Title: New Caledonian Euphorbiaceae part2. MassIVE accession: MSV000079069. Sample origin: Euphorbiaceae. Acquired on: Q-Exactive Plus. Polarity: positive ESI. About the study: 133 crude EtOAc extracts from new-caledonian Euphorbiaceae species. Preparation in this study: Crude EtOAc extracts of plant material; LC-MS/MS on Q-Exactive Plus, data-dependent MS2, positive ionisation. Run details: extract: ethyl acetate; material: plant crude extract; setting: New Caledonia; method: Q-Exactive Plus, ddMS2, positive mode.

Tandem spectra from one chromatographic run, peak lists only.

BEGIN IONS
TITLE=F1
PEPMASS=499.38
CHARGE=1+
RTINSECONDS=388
69.0705 18
81.0705 70
93.0703 16
95.0860 100
107.0859 29
109.1015 47
119.0860 15
121.1014 30
123.1171 51
135.1169 30
137.1326 72
147.1168 28
149.1325 22
187.1482 22
END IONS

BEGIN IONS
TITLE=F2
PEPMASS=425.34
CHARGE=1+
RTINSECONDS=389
81.0705 68
95.0860 100
107.0859 66
109.1016 83
119.0858 39
121.1014 66
123.1170 41
133.1013 43
135.1170 53
137.1328 33
147.1170 52
149.1325 37
161.1330 42
189.1642 32
END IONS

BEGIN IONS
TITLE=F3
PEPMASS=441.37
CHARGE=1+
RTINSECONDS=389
81.0704 62
95.0860 100
107.0859 53
109.1015 67
119.0858 33
121.1015 62
123.1170 86
133.1012 50
135.1170 51
137.1326 45
147.1169 45
149.1325 45
161.1328 39
173.1324 36
END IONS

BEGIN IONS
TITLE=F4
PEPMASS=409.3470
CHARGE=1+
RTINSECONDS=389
81.0704 66
95.0860 100
107.0859 71
109.1015 82
119.0857 50
121.1014 75
123.1170 46
133.1012 53
135.1169 68
147.1169 55
161.1325 46
187.1483 54
189.1638 49
201.1637 51
END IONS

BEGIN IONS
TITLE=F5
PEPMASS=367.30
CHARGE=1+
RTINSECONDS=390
63.9100 37
81.0704 35
93.0702 24
95.0860 33
105.0702 31
107.0858 32
109.1015 28
119.0857 31
121.1013 37
133.1012 33
135.1169 33
147.1168 100
149.1326 25
161.1325 54
END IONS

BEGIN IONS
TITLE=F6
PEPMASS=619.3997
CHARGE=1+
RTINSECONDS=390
81.0705 9
95.0859 17
107.0858 11
109.1016 11
119.0857 8
121.1015 11
133.1013 9
135.1170 11
147.1169 7
163.0390 100
175.1481 14
177.1639 11
189.1637 15
203.1797 13
END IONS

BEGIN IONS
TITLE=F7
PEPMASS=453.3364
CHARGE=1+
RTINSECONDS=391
64.0126 59
81.0705 75
95.0860 100
105.0703 37
107.0859 63
109.1015 71
119.0859 55
121.1013 85
133.1014 53
135.1169 51
145.1013 38
147.1170 48
159.1171 42
187.1483 46
END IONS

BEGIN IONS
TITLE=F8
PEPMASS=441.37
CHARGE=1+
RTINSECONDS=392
81.0704 61
95.0859 100
107.0858 55
109.1015 66
119.0856 39
121.1013 69
123.1169 96
133.1012 47
135.1168 50
145.1011 44
147.1169 47
149.1324 46
161.1324 48
187.1482 51
END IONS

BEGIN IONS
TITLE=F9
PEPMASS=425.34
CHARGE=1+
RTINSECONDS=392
81.0704 48
95.0860 100
107.0859 54
109.1015 74
119.0858 42
121.1014 61
123.1170 40
133.1012 52
135.1169 65
147.1168 47
149.1326 46
161.1325 45
191.1796 49
203.1432 44
END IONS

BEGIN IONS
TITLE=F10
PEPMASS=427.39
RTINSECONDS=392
81.0704 8
95.0859 12
107.0858 6
109.1015 7
119.0856 5
121.1014 7
123.1170 6
133.1012 5
135.1168 6
147.1168 5
161.1325 6
201.1635 5
324.3260 100
325.3293 12
END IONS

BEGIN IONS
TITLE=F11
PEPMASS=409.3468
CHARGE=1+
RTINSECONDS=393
81.0704 53
85.0653 48
95.0859 100
107.0858 55
109.1015 65
121.1013 68
123.1170 45
133.1012 45
135.1169 63
147.1169 54
149.1325 48
161.1324 57
191.1793 50
201.1637 56
END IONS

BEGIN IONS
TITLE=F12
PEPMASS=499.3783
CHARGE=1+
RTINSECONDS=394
81.0705 57
95.0860 100
107.0858 51
109.1015 71
119.0859 42
121.1013 69
133.1013 41
135.1169 42
147.1168 39
149.1327 37
159.1170 38
175.1484 34
177.1636 36
187.1482 41
END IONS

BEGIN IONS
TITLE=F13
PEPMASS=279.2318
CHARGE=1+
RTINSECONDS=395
67.0549 82
69.0705 11
79.0547 7
81.0704 100
83.0860 8
93.0704 12
95.0859 88
107.0858 10
109.1015 31
121.1014 10
123.1170 15
135.1168 9
137.1326 9
149.0232 9
END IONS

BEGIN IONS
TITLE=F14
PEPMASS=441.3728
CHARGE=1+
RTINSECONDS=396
81.0705 69
95.0860 100
107.0860 76
109.1016 98
119.0859 40
121.1015 83
123.1171 93
133.1013 61
135.1169 68
137.1324 45
147.1169 59
149.1325 51
161.1327 50
175.1480 48
END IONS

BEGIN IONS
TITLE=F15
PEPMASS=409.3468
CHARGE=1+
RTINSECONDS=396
81.0705 62
95.0860 100
107.0859 60
109.1015 66
119.0859 46
121.1014 76
123.1171 43
133.1013 44
135.1170 59
147.1171 43
161.1325 54
187.1481 43
189.1640 44
201.1640 47
END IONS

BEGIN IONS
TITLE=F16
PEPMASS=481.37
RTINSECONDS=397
81.0704 52
93.0704 43
95.0859 78
107.0858 69
109.1015 75
119.0857 72
121.1014 100
133.1013 63
135.1169 64
147.1169 55
159.1169 59
161.1324 45
173.1324 52
463.3570 88
END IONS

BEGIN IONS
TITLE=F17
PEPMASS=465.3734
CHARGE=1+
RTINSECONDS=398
81.0705 62
95.0860 100
107.0859 68
109.1016 66
119.0858 50
121.1014 74
123.1170 39
133.1013 62
135.1170 51
147.1169 48
159.1168 43
161.1325 45
189.1639 40
201.1639 46
END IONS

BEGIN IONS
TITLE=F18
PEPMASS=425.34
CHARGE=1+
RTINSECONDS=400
81.0703 56
95.0859 100
107.0858 41
109.1014 65
119.0856 32
121.1013 47
123.1169 40
133.1011 40
135.1168 45
137.1324 42
147.1168 30
149.1325 29
161.1323 28
189.1635 25
END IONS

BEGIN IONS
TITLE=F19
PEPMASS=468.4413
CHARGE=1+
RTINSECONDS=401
57.0704 11
62.0606 38
81.0702 16
85.0651 17
89.0599 18
95.0857 20
102.0914 38
109.1012 13
121.1012 10
123.1167 14
311.2936 94
312.2973 12
368.3514 100
369.3548 16
END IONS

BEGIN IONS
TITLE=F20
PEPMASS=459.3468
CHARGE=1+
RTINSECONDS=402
81.0704 65
95.0859 100
107.0858 52
109.1013 89
119.0855 43
121.1012 61
123.1172 46
133.1012 42
135.1170 52
147.1166 39
149.1324 46
161.1323 40
163.1478 45
187.1479 41
END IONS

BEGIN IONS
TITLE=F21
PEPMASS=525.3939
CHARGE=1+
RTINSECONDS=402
95.0859 69
97.1015 60
107.0857 67
119.0857 54
121.1012 61
133.1011 100
145.1011 79
147.1166 89
159.1167 72
161.1323 57
175.1480 59
187.1479 61
189.1635 92
201.1636 66
END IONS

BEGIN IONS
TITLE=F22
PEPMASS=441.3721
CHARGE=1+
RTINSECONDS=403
69.0705 33
81.0704 65
95.0859 100
107.0859 58
109.1015 70
119.0857 35
121.1014 67
123.1170 93
133.1012 51
135.1169 64
137.1326 49
147.1168 45
149.1324 38
161.1326 43
END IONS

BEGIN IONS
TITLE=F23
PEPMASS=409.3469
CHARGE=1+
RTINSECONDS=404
81.0705 59
95.0860 100
107.0859 62
109.1016 73
119.0859 44
121.1014 68
123.1171 43
133.1014 45
135.1170 50
147.1168 44
149.1326 52
161.1327 49
187.1484 42
189.1641 38
END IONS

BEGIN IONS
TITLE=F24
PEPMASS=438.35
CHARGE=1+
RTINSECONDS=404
81.0705 57
95.0860 100
107.0860 59
109.1016 74
119.0858 52
121.1015 76
123.1172 52
133.1013 57
135.1170 58
147.1170 56
159.1169 42
161.1326 53
175.1484 42
201.1641 43
END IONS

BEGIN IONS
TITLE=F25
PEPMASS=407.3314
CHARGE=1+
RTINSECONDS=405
81.0705 49
95.0861 93
107.0860 85
109.1017 84
119.0859 55
121.1015 77
133.1015 71
145.1015 92
147.1171 66
159.1171 56
161.1328 66
175.1485 52
187.1484 69
201.1641 100
END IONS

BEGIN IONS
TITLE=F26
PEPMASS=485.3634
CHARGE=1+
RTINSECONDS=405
81.0706 48
95.0860 59
107.0861 50
109.1017 53
119.0858 40
121.1013 51
133.1015 100
135.1170 35
145.1014 47
147.1172 50
161.1329 50
175.1485 34
187.1486 42
205.1593 85
END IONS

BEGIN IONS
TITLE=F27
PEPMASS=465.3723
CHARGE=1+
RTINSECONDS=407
81.0704 48
95.0860 100
107.0859 69
109.1015 72
119.0859 45
121.1015 68
133.1013 63
135.1171 40
147.1170 43
149.1326 45
159.1169 37
201.1639 51
203.1795 38
215.1798 37
END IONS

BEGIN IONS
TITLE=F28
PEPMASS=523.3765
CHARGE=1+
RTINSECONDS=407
83.0110 1
95.0858 2
107.0863 1
109.1015 1
124.0104 1
133.1016 1
175.1496 1
523.3768 100
END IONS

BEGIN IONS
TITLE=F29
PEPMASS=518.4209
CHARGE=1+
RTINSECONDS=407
95.0860 76
107.0859 100
109.1016 74
119.0858 46
121.1014 67
133.1014 78
135.1169 60
147.1169 54
149.1327 65
161.1325 57
175.1484 68
187.1482 48
189.1638 52
201.1642 53
END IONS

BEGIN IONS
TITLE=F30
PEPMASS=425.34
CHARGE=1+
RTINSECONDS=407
63.9120 48
81.0706 62
95.0862 100
107.0861 73
109.1018 71
119.0860 58
121.1016 74
123.1172 52
133.1016 89
135.1172 62
145.1016 41
147.1171 42
161.1328 56
173.1328 41
END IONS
